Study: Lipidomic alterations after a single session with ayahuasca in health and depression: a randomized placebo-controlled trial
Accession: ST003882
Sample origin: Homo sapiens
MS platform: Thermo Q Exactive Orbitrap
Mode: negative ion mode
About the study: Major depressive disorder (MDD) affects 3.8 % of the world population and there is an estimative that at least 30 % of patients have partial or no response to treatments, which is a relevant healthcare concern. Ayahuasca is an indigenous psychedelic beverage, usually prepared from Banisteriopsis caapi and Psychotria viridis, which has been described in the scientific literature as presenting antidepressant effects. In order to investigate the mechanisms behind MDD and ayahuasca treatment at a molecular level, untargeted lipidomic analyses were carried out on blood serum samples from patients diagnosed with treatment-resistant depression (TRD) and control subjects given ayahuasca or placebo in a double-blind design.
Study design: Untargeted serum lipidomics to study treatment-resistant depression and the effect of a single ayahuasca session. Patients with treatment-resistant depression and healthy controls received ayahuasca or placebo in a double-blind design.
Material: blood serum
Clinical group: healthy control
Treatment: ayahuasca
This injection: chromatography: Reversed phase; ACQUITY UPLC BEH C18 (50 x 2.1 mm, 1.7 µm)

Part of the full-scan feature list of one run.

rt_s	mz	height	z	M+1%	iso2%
266	301.1656	8.5e4	-	-	-
266	349.2358	8.4e4	-	-	-
266	418.9130	8.2e4	-	-	-
266	494.8280	8.2e4	-	-	-
267	419.2831	1.8e5	-	-	-
267	687.5418	1.3e5	-	-	-
267	248.0799	1.1e5	-	-	-
267	449.2759	1.0e5	-	-	-
267	149.0607	7.7e4	-	-	-
267	112.0016	8.2e4	-	-	-
267	341.2700	7.3e4	-	-	-
268	131.0614	9.3e4	-	-	-
268	315.1810	7.3e4	-	-	-
269	125.9001	1.4e5	-	-	-
269	615.3239	9.5e4	-	-	-
269	387.2024	8.6e4	-	-	-
269	142.9098	7.8e4	-	-	-
269	146.9714	1.2e5	-	-	-
269	145.0982	1.0e5	-	-	-
270	229.1078	7.6e4	-	-	-
271	259.1552	7.6e4	-	-	-
272	117.0558	8.5e4	-	-	-
273	255.1238	8.6e4	-	-	-
273	219.9991	7.6e4	-	-	-
274	127.8974	7.2e4	-	-	-
275	141.0113	2.6e5	-	-	-
275	182.9886	7.4e4	-	-	-
276	146.9598	1.2e5	-	-	-
277	378.0582	7.5e4	-	-	-
277	270.2521	1.7e5	-	-	-
277	125.9000	1.2e5	-	-	-
278	146.9719	1.3e5	-	-	-
278	256.9579	7.9e4	-	-	-
279	413.2909	2.2e5	1	27	-
279	221.8003	9.7e4	-	-	-
279	154.0146	9.4e4	-	-	-
280	140.9736	1.1e5	-	-	-
280	478.2936	1.0e5	-	-	-
280	169.0170	7.8e4	-	-	-
280	141.0112	2.8e5	-	-	-
280	375.2750	1.7e5	-	-	-
280	221.9994	8.0e4	-	-	-
280	165.0192	7.8e4	-	-	-
280	172.1061	7.2e4	-	-	-
282	209.0043	8.9e4	-	-	-
283	564.3442	1.8e5	1	47	-
283	146.9715	1.3e5	-	-	-
283	216.9888	1.3e5	-	-	-
284	213.1134	8.5e4	-	-	-
284	550.8401	8.1e4	-	-	-
284	173.0454	8.0e4	-	-	-
285	239.0957	8.0e4	-	-	-
285	139.0764	7.2e4	-	-	-
286	396.8764	7.2e4	-	-	-
287	602.3461	9.1e4	-	-	-
288	216.9205	1.0e5	-	-	-
288	319.0336	7.5e4	-	-	-
289	526.3149	1.5e5	-	-	-
289	614.9842	9.9e4	-	-	-
289	301.1657	7.5e4	-	-	-
290	125.9000	1.1e5	-	-	-
290	301.0107	1.0e5	-	-	-
290	389.1816	9.1e4	-	-	-
291	217.0876	1.2e5	-	-	-
292	547.3111	8.7e4	-	-	-
292	283.1916	8.4e4	-	-	-
292	387.2027	7.7e4	-	-	-
294	626.3468	1.8e5	-	-	-
294	375.1661	8.5e4	-	-	-
294	341.1966	7.3e4	-	-	-
295	301.0777	9.5e4	-	-	-
295	139.0230	8.5e4	-	-	-
296	146.9597	1.1e5	-	-	-
296	153.0920	8.3e4	-	-	-
297	157.0505	7.8e4	-	-	-
297	197.9632	2.1e5	-	-	-
298	146.9717	1.4e5	-	-	-
298	290.9059	8.8e4	-	-	-
298	431.2286	7.6e4	-	-	-
298	231.1238	7.4e4	-	-	-
298	251.1482	7.2e4	-	-	-
299	141.0610	1.3e5	-	-	-
299	125.9000	1.2e5	-	-	-
299	361.1868	8.2e4	-	-	-
299	457.9983	7.4e4	-	-	-
300	276.9313	1.0e5	-	-	-
300	221.8004	7.5e4	-	-	-
300	216.0044	1.2e5	-	-	-
300	436.2833	9.7e4	-	-	-
300	111.0200	8.6e4	-	-	-
300	333.1555	8.4e4	-	-	-
300	213.0769	7.5e4	-	-	-
301	845.6094	7.6e4	-	-	-
301	294.1792	7.6e4	-	-	-
302	298.1564	7.7e4	-	-	-
302	406.9362	7.5e4	-	-	-
303	216.9199	1.3e5	-	-	-
303	494.3412	8.1e4	-	-	-
303	415.2337	7.2e4	-	-	-
303	146.9720	1.2e5	-	-	-
303	216.9875	1.2e5	-	-	-
303	403.1971	8.6e4	-	-	-
304	548.2577	1.4e5	-	-	-
304	332.8839	7.2e4	-	-	-
305	572.8051	8.2e4	-	-	-
305	257.2396	7.2e4	-	-	-
306	552.3306	1.7e5	1	43	-
306	285.2073	8.6e4	-	-	-
306	407.2652	7.7e4	-	-	-
306	389.1818	7.3e4	-	-	-
306	213.1134	7.2e4	-	-	-
307	141.0114	2.5e5	-	-	-
307	255.9605	1.0e5	-	-	-
307	225.1133	9.7e4	-	-	-
307	192.1393	8.2e4	-	-	-
307	433.3170	7.4e4	-	-	-
307	167.0713	7.2e4	-	-	-
308	578.3462	2.0e5	-	-	-
309	141.0614	1.3e5	-	-	-
309	624.2360	8.7e4	-	-	-
309	517.0037	7.5e4	-	-	-
310	140.9128	1.4e5	-	-	-
310	257.1032	8.0e4	-	-	-
310	286.9510	7.4e4	-	-	-
311	411.1618	8.2e4	-	-	-
311	230.0281	7.8e4	-	-	-
312	375.2751	3.2e5	-	-	-
312	352.9486	7.4e4	-	-	-
313	671.2677	1.9e5	-	-	-
313	681.2959	1.7e5	1	55	-
313	698.2863	1.3e5	-	-	-
313	206.9804	7.3e4	-	-	-
314	295.2643	1.4e5	-	-	-
314	567.2247	9.4e4	-	-	-
314	205.1598	8.9e4	-	-	-
314	127.9965	7.2e4	-	-	-
315	672.2707	7.5e4	-	-	-
315	255.1239	7.3e4	-	-	-
316	141.0113	2.9e5	-	-	-
316	146.9600	1.4e5	-	-	-
316	465.2727	1.3e5	-	-	-
316	224.0233	1.0e5	-	-	-
317	331.1763	8.0e4	-	-	-
318	251.1483	7.6e4	-	-	-
319	178.0954	1.1e5	-	-	-
319	285.2711	7.9e4	-	-	-
319	219.9991	7.9e4	-	-	-
320	146.9716	1.2e5	-	-	-
320	457.9984	8.4e4	-	-	-
320	301.0776	7.9e4	-	-	-
320	375.2936	7.8e4	-	-	-
320	141.0614	1.3e5	-	-	-
320	217.0896	1.3e5	-	-	-
320	117.0557	8.3e4	-	-	-
321	510.9181	7.3e4	-	-	-
323	211.9314	8.4e4	-	-	-
324	161.0455	1.6e5	-	-	-
324	336.9522	9.2e4	-	-	-
324	145.0870	8.6e4	-	-	-
325	400.9980	2.3e5	-	-	-
325	531.2839	1.3e5	-	-	-
325	213.1134	8.8e4	-	-	-
325	171.0663	8.8e4	-	-	-
325	139.0070	1.3e5	-	-	-
325	363.0427	1.2e5	-	-	-
325	547.3111	1.2e5	-	-	-
325	515.2998	1.1e5	-	-	-
325	449.2582	1.0e5	-	-	-
325	452.0723	1.0e5	-	-	-
325	241.1809	1.0e5	-	-	-
325	357.1921	9.5e4	-	-	-
325	154.0146	8.7e4	-	-	-
326	389.4978	4.1e5	-	-	-
326	115.9207	3.0e5	-	-	-
326	507.3538	3.0e5	-	-	-
326	508.3575	1.9e5	-	-	-
326	207.0120	1.8e5	-	-	-
326	239.1287	1.7e5	-	-	-
326	313.1653	1.6e5	-	-	-
326	494.3409	1.6e5	-	-	-
326	217.1081	1.4e5	-	-	-
326	140.9732	1.3e5	-	-	-
326	412.9801	1.2e5	-	-	-
326	289.1295	1.2e5	-	-	-
326	241.1446	1.1e5	-	-	-
326	313.2388	1.1e5	-	-	-
326	333.1558	1.0e5	-	-	-
326	141.1698	8.0e4	-	-	-
326	223.0279	7.5e4	-	-	-
327	389.0881	4.6e5	-	-	-
327	618.2987	4.3e5	1	40	-
327	615.3239	3.5e5	1	31	-
327	471.2815	3.1e5	-	-	-
327	538.3491	3.0e5	-	-	-
327	585.5102	2.8e5	-	-	-
327	326.1877	2.5e5	-	-	-
327	613.5413	2.3e5	-	-	-
327	372.2756	2.2e5	-	-	-
327	265.1480	2.1e5	-	-	-
327	241.1082	1.9e5	-	-	-
327	437.2759	1.9e5	-	-	-
327	381.3376	1.7e5	-	-	-
327	510.3286	1.6e5	-	-	-
327	304.9642	1.5e5	-	-	-
327	318.9952	1.5e5	-	-	-
327	453.2882	1.5e5	-	-	-
327	201.0768	1.5e5	-	-	-
327	202.9968	1.4e5	-	-	-
327	327.1808	1.4e5	-	-	-
327	470.2605	1.4e5	-	-	-
327	298.1562	1.3e5	-	-	-
327	661.5260	1.3e5	-	-	-
327	431.2290	1.2e5	-	-	-
327	229.0447	1.2e5	-	-	-
327	229.1443	1.1e5	-	-	-
327	165.0555	1.1e5	-	-	-
327	345.1553	1.1e5	-	-	-
327	169.0169	9.9e4	-	-	-
327	343.1761	9.6e4	-	-	-
327	157.0505	9.4e4	-	-	-
327	231.0872	9.3e4	-	-	-
327	116.9286	9.2e4	-	-	-
327	479.3232	8.8e4	-	-	-
327	126.9872	7.9e4	-	-	-
327	301.1292	7.3e4	-	-	-
328	392.2655	3.4e5	1	34	-
328	513.3024	2.9e5	-	-	-
328	359.1713	1.8e5	-	-	-
328	496.3135	1.5e5	-	-	-
328	407.2651	1.4e5	-	-	-
328	369.3009	1.3e5	-	-	-
328	430.9913	1.3e5	-	-	-
328	173.0454	1.2e5	-	-	-
328	298.2469	1.2e5	-	-	-
328	437.0252	1.1e5	-	-	-
328	423.3844	1.0e5	-	-	-
328	229.1080	1.0e5	-	-	-
328	183.0329	9.8e4	-	-	-
328	116.0798	9.0e4	-	-	-
328	246.9942	8.8e4	-	-	-
328	591.2795	3.7e5	1	57	57
328	389.0785	2.7e5	-	-	-
328	445.2567	2.7e5	-	-	-
328	340.2032	2.3e5	-	-	-
328	417.2124	2.2e5	-	-	-
328	185.0277	1.8e5	-	-	-
328	259.1189	1.4e5	-	-	-
328	259.1552	1.2e5	-	-	-
328	299.1497	1.2e5	-	-	-
328	329.1607	1.2e5	-	-	-
328	415.3066	1.1e5	-	-	-
328	483.3100	1.0e5	-	-	-
328	457.9985	8.8e4	-	-	-
328	255.9606	8.8e4	-	-	-
328	227.0924	8.0e4	-	-	-
329	540.3214	4.7e5	1	41	-
329	282.9712	2.0e5	-	-	-
329	216.9880	1.6e5	-	-	-
329	257.2395	1.3e5	-	-	-
329	356.0107	1.2e5	-	-	-
329	194.9281	1.0e5	-	-	-
329	183.0047	9.2e4	-	-	-
329	316.9248	9.1e4	-	-	-
329	300.2625	9.1e4	-	-	-
329	490.8730	9.0e4	-	-	-
329	145.0869	8.4e4	-	-	-
329	225.1495	7.6e4	-	-	-
330	158.9754	3.7e5	-	-	-
330	280.9739	3.6e5	-	-	-
330	171.0200	1.5e5	-	-	-
330	203.9827	1.1e5	-	-	-
330	216.0044	1.1e5	-	-	-
330	123.0564	8.9e4	-	-	-
330	178.0444	8.9e4	-	-	-
330	257.1031	8.6e4	-	-	-
330	283.1917	8.6e4	-	-	-
331	273.1344	1.3e5	-	-	-
331	136.8630	1.1e5	-	-	-
331	276.9314	9.7e4	-	-	-
331	387.2025	9.5e4	-	-	-
331	175.0975	9.0e4	-	-	-
331	132.8679	3.7e5	-	-	-
331	125.9001	1.2e5	-	-	-
332	219.9991	1.2e5	-	-	-
332	178.9632	9.3e4	-	-	-
332	221.9993	9.1e4	-	-	-
332	428.9152	7.8e4	-	-	-
332	129.0193	7.4e4	-	-	-
333	216.9174	1.4e5	-	-	-
333	140.9719	1.3e5	-	-	-
334	364.9281	8.6e4	-	-	-
334	327.2540	8.1e4	-	-	-
334	213.1135	8.0e4	-	-	-
335	131.0713	1.3e5	-	-	-
335	532.9815	1.2e5	-	-	-
335	347.8782	1.1e5	-	-	-
335	396.9827	1.0e5	-	-	-
335	176.9809	7.7e4	-	-	-
336	591.2801	1.7e5	-	-	-
336	186.1136	9.2e4	-	-	-
336	492.2469	7.6e4	-	-	-
336	141.0113	2.6e5	-	-	-
336	660.3497	1.3e5	-	-	-
336	564.3307	1.1e5	-	-	-
336	614.9845	1.1e5	-	-	-
336	301.1294	7.4e4	-	-	-
337	146.9595	1.2e5	-	-	-
337	237.9505	9.4e4	-	-	-
337	117.0558	8.8e4	-	-	-
337	415.1975	7.5e4	-	-	-
338	197.9632	1.6e5	-	-	-
338	624.2361	1.1e5	-	-	-
339	217.0869	1.3e5	-	-	-
339	301.1655	8.6e4	-	-	-
339	142.0121	7.2e4	-	-	-
341	373.8976	1.7e5	-	-	-
342	146.9717	1.2e5	-	-	-
342	140.9733	1.1e5	-	-	-
342	131.0614	9.2e4	-	-	-
342	171.0663	7.7e4	-	-	-
342	256.9194	1.2e5	-	-	-
343	153.0921	7.3e4	-	-	-
344	216.9887	1.4e5	-	-	-
344	344.9989	1.2e5	-	-	-
344	275.0262	1.0e5	-	-	-
344	352.9487	9.4e4	-	-	-
344	336.8938	9.3e4	-	-	-
344	376.8915	8.8e4	-	-	-
344	469.3113	7.3e4	-	-	-
344	183.0331	7.3e4	-	-	-
345	157.9941	8.1e4	-	-	-
346	348.8757	1.6e5	-	-	-
347	169.0171	8.4e4	-	-	-
347	360.1928	1.3e5	-	-	-
347	146.9718	1.1e5	-	-	-
347	204.0264	9.6e4	-	-	-
348	175.0975	8.5e4	-	-	-
348	274.9621	7.4e4	-	-	-
350	358.9508	7.9e4	-	-	-
350	221.8003	7.6e4	-	-	-
350	145.0870	7.3e4	-	-	-
350	523.2566	1.7e5	-	-	-
350	689.5579	1.6e5	1	54	-
350	447.2713	1.6e5	-	-	-
350	229.1443	1.0e5	-	-	-
350	140.9863	9.3e4	-	-	-
350	424.8561	8.2e4	-	-	-
352	421.2992	1.5e5	-	-	-
352	271.2281	1.2e5	-	-	-
352	425.2757	8.6e4	-	-	-
353	278.0007	2.7e5	-	-	-
353	140.9129	1.2e5	-	-	-
353	139.0230	8.8e4	-	-	-
353	229.1079	7.5e4	-	-	-
353	130.9922	1.4e5	-	-	-
353	237.9506	1.0e5	-	-	-
353	149.0607	9.4e4	-	-	-
353	407.2652	7.3e4	-	-	-
354	433.9553	9.2e4	-	-	-
354	215.1652	9.2e4	-	-	-
354	129.0194	8.2e4	-	-	-
355	547.3113	9.4e4	-	-	-
355	361.1869	9.1e4	-	-	-
355	176.9811	9.7e4	-	-	-
356	369.3011	8.8e4	-	-	-
357	141.0114	2.8e5	-	-	-
357	122.0329	9.8e4	-	-	-
357	372.8656	8.3e4	-	-	-
358	614.9844	1.0e5	-	-	-
358	508.8133	7.4e4	-	-	-
358	465.3421	1.5e5	-	-	-
358	303.1450	7.6e4	-	-	-
358	375.2751	7.2e4	-	-	-
359	415.3066	2.5e5	1	31	-
359	187.1340	8.4e4	-	-	-
359	333.1554	7.5e4	-	-	-
360	371.8682	1.4e5	-	-	-
360	259.1190	8.1e4	-	-	-
361	467.2862	2.1e5	-	-	-
361	146.9593	1.2e5	-	-	-
361	157.0355	7.7e4	-	-	-
361	141.0115	2.5e5	-	-	-
361	233.9786	9.2e4	-	-	-
362	457.9982	1.0e5	-	-	-
364	301.1657	8.1e4	-	-	-
364	125.9002	1.4e5	-	-	-
364	226.1451	7.9e4	-	-	-
364	123.0564	7.7e4	-	-	-
366	173.0455	8.7e4	-	-	-
366	259.1189	7.4e4	-	-	-
366	131.0615	7.4e4	-	-	-
366	356.9769	7.4e4	-	-	-
367	309.2800	3.1e5	1	26	-
367	480.3094	2.8e5	-	-	-
367	146.9599	1.1e5	-	-	-
368	190.8946	1.3e5	-	-	-
368	300.2626	9.2e4	-	-	-
368	318.0368	8.9e4	-	-	-
368	217.0205	7.9e4	-	-	-
369	442.8666	9.8e4	-	-	-
